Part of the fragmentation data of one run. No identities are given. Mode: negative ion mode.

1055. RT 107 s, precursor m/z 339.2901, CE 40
98.9650 87
112.8705 76
183.0114 234
301.7794 117
339.2893 999

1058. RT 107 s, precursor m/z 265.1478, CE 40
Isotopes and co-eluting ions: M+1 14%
53.9517 47
75.7556 49
96.9590 999
99.3605 47
139.7705 52
169.5343 47
265.1477 876

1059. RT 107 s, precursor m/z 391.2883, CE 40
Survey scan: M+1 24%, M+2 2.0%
59.0126 999
79.9562 66
112.9353 24
239.2382 22
301.7787 70

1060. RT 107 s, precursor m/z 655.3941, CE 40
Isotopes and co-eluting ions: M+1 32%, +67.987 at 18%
59.0089 182
59.0126 410
127.0000 999
301.7751 318
301.8071 294

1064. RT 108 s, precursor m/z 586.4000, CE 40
63.9773 218
215.7505 249
287.2863 826
301.7749 612
512.3633 999

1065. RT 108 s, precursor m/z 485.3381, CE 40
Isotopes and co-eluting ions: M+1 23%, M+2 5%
78.9578 150
84.9104 32
94.9236 33
140.0107 40
176.8643 30
196.0379 70
280.1381 30
288.2924 999
290.8906 32
299.0841 34
300.8747 32
301.7765 41
389.4541 40
483.4561 33
485.3415 364

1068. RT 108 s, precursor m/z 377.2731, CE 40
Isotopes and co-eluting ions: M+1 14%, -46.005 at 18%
72.1572 597
99.3592 579
102.2265 566
104.5829 527
120.4834 587
121.5022 636
183.7440 593
201.2085 591
301.8008 999
351.4972 601

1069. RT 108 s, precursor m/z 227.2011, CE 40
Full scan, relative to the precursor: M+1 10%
83.5275 25
227.2010 999

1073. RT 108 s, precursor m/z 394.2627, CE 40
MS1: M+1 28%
61.9870 999
157.2022 181
192.1430 209
301.7757 431

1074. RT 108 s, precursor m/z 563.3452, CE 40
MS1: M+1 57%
67.9509 409
74.9740 333
137.8655 380
202.8900 424
281.2475 999
288.2949 553
357.4294 421
406.0619 418
475.1537 408
506.3214 665

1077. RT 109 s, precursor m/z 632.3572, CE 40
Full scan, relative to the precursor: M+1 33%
59.0127 404
86.8658 298
155.1802 280
258.0484 313
280.2646 317
301.8040 374
305.2488 999
323.0806 315
336.9806 322
339.1564 270
421.3286 337

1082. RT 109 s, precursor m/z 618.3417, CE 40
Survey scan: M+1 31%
53.9785 256
78.9578 335
141.9834 261
301.7881 999
305.2491 838
330.2652 263
558.3215 361

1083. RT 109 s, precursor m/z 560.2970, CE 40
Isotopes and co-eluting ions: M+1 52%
78.9577 253
222.2011 177
281.2488 999
301.7985 357
478.2951 503

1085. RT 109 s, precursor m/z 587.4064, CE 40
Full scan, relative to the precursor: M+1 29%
59.0128 193
78.9582 194
86.0187 136
288.2915 999
294.0330 120
300.1878 108
301.7921 153
513.3685 883
573.8020 133

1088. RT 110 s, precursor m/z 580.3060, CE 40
59.0125 183
78.9578 200
137.1083 36
224.0694 72
276.9838 35
281.2482 999
293.8156 34
300.9266 35
301.7948 51
355.2633 85
506.3241 739

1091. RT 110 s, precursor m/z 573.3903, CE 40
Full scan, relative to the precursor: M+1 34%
256.9507 272
269.9857 265
288.2935 999
301.7698 334
301.8054 681
493.9211 271
506.3319 267
513.3704 736

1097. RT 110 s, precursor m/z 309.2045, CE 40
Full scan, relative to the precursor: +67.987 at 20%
59.0125 202
80.9415 63
96.9591 207
218.2311 52
227.2016 999
268.9036 54
301.7839 96
309.2061 189

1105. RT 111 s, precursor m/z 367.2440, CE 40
52.0707 641
277.1290 616
301.8037 999

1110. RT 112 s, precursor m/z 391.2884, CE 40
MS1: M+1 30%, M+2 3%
59.0125 999
178.0054 17
188.9263 16
227.2017 58
280.2434 16
301.7986 24
309.2054 38
331.2707 23
367.2652 16

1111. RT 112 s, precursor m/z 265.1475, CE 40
86.0210 36
96.9588 999
116.1410 39
134.8945 37
214.2071 38
244.7485 39
265.1481 841

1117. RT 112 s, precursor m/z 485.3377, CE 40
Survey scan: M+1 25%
67.0917 116
78.9579 267
79.9351 149
214.9494 125
221.1106 134
288.2919 999
301.7946 380
336.3648 154
404.1147 138

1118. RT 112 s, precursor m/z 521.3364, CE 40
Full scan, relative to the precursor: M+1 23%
78.9577 615
103.9052 296
119.1168 280
301.7892 397
348.6513 345
457.2773 300
464.3152 999

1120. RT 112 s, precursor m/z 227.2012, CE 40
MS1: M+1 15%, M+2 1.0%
56.7989 13
56.8021 10
94.0392 5
131.9137 6
227.2012 999

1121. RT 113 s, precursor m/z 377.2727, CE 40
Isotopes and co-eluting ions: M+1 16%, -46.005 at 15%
118.0978 488
301.7686 493
301.8031 999
308.7814 480

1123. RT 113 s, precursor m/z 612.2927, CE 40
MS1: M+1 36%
61.9872 166
78.9582 210
305.2485 999
530.2856 413
537.1973 156

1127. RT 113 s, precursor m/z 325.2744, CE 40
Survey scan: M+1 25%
61.8944 51
75.0077 134
101.9333 46
139.8279 45
183.0112 330
195.9357 55
301.7689 103
301.8104 141
325.2744 999

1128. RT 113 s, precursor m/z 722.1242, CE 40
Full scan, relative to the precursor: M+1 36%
72.0258 235
209.8893 213
301.7854 450
317.3467 246
396.4584 235
722.1253 999

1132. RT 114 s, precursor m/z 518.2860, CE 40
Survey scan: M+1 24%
78.9579 739
140.0105 204
196.0374 234
239.2380 191
293.2502 130
301.7871 174
355.3355 119
436.2820 999

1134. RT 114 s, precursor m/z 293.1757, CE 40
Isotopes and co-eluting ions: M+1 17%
52.9339 46
71.0128 72
96.9592 199
136.0883 243
177.0915 68
192.1143 280
193.1588 703
205.1231 95
220.1464 615
221.1541 999
221.1763 67
236.1053 683
236.1303 65
249.1850 222
293.1773 686

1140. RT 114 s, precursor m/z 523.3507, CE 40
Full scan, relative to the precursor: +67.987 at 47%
53.9634 409
78.9581 999
274.2084 417
301.7772 556
301.8127 340
466.3298 773

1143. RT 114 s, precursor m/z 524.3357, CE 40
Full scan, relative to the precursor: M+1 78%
73.0375 215
78.9577 999
152.9955 457
181.8336 239
301.7697 517
301.8106 742
394.8850 277
421.8672 216
437.2685 293
464.3147 862
467.3324 300

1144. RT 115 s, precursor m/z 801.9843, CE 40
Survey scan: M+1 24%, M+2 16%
61.9870 999
77.9235 40
246.8785 44
301.8035 64
357.3925 39

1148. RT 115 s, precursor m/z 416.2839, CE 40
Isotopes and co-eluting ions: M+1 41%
59.0125 128
62.8945 69
71.9496 75
76.8747 70
79.9562 325
95.9340 66
160.1261 69
301.7936 194
305.9825 77
416.2842 999

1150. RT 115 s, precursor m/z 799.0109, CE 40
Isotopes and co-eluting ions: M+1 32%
59.0125 999
98.0360 93
186.8692 82
218.9873 112
261.1237 83
301.7898 99
351.7307 75
556.4726 96

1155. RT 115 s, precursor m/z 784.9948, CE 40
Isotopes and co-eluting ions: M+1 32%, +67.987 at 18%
61.3432 513
68.4042 555
75.4255 463
112.4584 559
301.7863 999
472.8055 545
551.5385 546

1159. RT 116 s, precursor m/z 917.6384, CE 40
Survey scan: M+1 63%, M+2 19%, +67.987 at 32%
78.9577 535
140.0108 192
196.0366 248
239.2385 135
245.7712 85
265.8203 84
301.7953 166
354.0442 89
375.2291 86
436.2830 999

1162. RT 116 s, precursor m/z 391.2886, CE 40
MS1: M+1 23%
53.7266 21
54.1717 21
59.0125 999
161.5466 22
301.7810 66

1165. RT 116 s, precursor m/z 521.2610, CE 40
61.9874 556
78.9580 999
114.0179 274
115.1119 315
196.0384 403
241.1106 283
248.7430 261
301.7797 419
436.2835 941
521.2568 527

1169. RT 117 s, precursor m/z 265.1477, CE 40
96.9590 999
110.1350 39
112.9170 45
197.0376 42
265.1479 889

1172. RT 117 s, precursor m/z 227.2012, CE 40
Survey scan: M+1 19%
56.7991 13
56.8018 11
140.8414 9
176.0912 9
227.2010 999

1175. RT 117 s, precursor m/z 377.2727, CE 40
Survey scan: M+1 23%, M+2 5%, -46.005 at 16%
55.9957 541
58.0464 565
301.7766 999
301.8106 975
352.2381 683

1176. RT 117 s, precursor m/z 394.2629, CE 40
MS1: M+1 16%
54.5569 184
61.9871 999
63.6071 210
78.9284 208
88.4618 205
136.4882 228
214.4709 212
215.2983 237
301.7832 778

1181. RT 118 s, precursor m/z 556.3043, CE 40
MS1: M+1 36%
78.9577 350
86.1114 151
301.7921 402
331.2668 999

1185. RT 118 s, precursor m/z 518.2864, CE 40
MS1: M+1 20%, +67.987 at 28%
78.9578 589
87.9836 160
96.9261 149
436.2829 999
440.2786 152
499.7209 173

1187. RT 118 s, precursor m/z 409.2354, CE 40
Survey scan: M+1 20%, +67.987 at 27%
59.0129 418
75.0757 291
88.9888 233
208.8262 240
230.1188 264
283.2440 647
301.7810 340
313.6667 262
327.2332 999
373.2224 365
391.2349 712

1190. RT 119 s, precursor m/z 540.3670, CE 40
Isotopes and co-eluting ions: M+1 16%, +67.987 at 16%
59.0127 285
78.9579 688
93.9137 164
98.9462 140
168.0425 178
301.8063 427
369.2914 165
444.0934 172
466.3328 999
532.7901 165

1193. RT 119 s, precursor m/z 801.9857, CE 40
61.9872 999
74.9768 192
84.9638 204
127.1635 202
128.0471 216
301.7854 667
313.1956 264
422.9874 220
682.0226 235
753.8237 223

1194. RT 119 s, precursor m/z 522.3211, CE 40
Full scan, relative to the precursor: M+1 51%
103.0392 999
273.9873 297
301.7978 859
426.1628 329

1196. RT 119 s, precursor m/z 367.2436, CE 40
52.2497 880
62.2979 999
202.9877 880
210.9603 879

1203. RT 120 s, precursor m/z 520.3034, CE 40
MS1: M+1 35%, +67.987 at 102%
70.0316 244
78.9581 886
101.0237 416
140.0100 366
301.7929 488
438.2983 999

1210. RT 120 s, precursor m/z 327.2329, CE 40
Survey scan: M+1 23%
55.0149 42
59.0126 222
83.0496 47
94.1214 40
169.9276 50
177.1634 71
229.1954 122
283.2428 619
301.7927 120
327.2329 999

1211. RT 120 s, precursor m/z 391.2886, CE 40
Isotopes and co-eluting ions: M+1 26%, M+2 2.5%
59.0126 999
66.0552 19
74.0785 18
301.7984 60

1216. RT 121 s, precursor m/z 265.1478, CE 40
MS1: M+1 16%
83.0950 59
96.9589 998
265.1482 999

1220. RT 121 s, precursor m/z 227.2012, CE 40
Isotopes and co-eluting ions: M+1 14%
50.4665 11
56.7991 12
100.6932 11
180.3440 13
227.2013 999

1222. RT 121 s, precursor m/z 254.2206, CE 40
52.4626 38
73.2626 42
87.6580 46
97.4701 45
103.6754 48
162.5148 44
197.4029 46
254.2201 999

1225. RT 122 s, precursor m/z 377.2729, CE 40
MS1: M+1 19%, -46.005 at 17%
301.7773 999
301.8098 982
338.1357 714
352.8253 714

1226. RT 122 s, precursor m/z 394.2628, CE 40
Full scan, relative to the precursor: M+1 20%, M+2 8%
58.0979 197
61.9870 999
63.4257 169
101.4228 183
154.4981 176
259.3140 217
301.8116 222

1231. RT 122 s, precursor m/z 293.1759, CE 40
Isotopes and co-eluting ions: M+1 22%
71.0129 91
96.9590 234
136.0885 335
192.1149 328
193.1587 759
220.1460 547
221.1541 999
236.1051 741
249.1852 240
274.8831 80
293.1775 804

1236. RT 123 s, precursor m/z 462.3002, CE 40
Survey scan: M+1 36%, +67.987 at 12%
78.9579 864
139.9963 74
140.0111 256
196.0367 177
262.0031 103
265.2528 114
301.7987 128
462.2978 999

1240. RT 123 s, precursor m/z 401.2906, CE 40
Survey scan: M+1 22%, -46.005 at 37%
58.7902 493
89.6366 500
95.8564 491
107.7708 542
195.0133 604
266.5460 633
301.7871 999

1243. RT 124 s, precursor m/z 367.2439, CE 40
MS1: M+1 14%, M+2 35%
191.0879 641
217.0038 673
301.8086 999

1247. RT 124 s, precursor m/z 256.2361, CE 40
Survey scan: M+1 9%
51.5215 44
107.4638 52
111.3849 46
129.2088 45
256.2363 999

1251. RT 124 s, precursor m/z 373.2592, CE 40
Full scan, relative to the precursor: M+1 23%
65.0925 426
141.0166 517
180.7984 519
301.7931 999
313.0014 478
337.1216 463

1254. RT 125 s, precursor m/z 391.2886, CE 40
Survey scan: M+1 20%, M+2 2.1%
59.0126 999
68.9763 17
233.9384 17
301.7944 37
330.1758 16
366.2920 17

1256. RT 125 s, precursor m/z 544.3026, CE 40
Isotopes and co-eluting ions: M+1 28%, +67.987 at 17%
60.0901 161
78.9578 861
97.8833 163
140.0107 288
191.9870 176
196.0374 190
301.7947 302
312.7545 180
313.2964 175
377.8477 155
462.2983 999

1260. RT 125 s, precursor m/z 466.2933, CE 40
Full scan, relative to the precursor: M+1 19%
70.0235 176
78.9576 207
116.1163 183
216.8566 190
269.2494 999
277.2226 165
301.7918 379
387.7651 197
466.2985 671

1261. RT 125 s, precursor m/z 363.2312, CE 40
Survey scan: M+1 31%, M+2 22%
56.6512 931
60.0716 791
61.6133 888
85.7217 786
246.1324 857
301.7793 999

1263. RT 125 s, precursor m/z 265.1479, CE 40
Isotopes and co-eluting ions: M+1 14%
53.5738 49
61.7642 43
62.4872 46
75.1662 46
76.5623 50
96.9589 964
98.3249 56
132.4088 57
155.2534 51
239.9753 53
265.1476 999

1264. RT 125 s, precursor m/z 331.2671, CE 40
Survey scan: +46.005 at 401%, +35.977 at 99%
60.9526 104
244.9391 106
291.2390 110
295.2472 113
301.7744 223
301.8132 173
313.2568 263
331.2674 999

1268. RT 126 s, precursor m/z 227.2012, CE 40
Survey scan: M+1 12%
136.5909 20
227.2013 999

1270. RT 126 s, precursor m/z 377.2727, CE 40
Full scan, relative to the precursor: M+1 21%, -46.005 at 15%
81.1351 781
122.4968 716
123.5865 811
134.6246 662
243.1758 785
301.8017 999

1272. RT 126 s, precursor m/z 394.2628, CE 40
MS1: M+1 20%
61.9873 999
76.8793 242
82.9155 253
301.7878 320
341.9440 227

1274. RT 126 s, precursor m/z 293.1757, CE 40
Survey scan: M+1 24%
87.0234 82
96.9590 291
136.0884 431
177.0919 85
192.1145 235
193.1585 555
220.1461 496
221.1544 999
236.1043 703
249.1864 173
254.9984 81
293.1771 759

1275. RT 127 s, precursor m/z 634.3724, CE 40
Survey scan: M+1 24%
54.9960 386
59.0126 623
126.9997 551
301.7984 941
307.2626 999
457.3798 462

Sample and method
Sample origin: Homo sapiens; Rickettsia parkeri
Instrument: Thermo Q Exactive HF hybrid Orbitrap
Time: 4 days
Material: A549 cells
Treatment: Rickettsia parkeri infection
Strain: A549
Study: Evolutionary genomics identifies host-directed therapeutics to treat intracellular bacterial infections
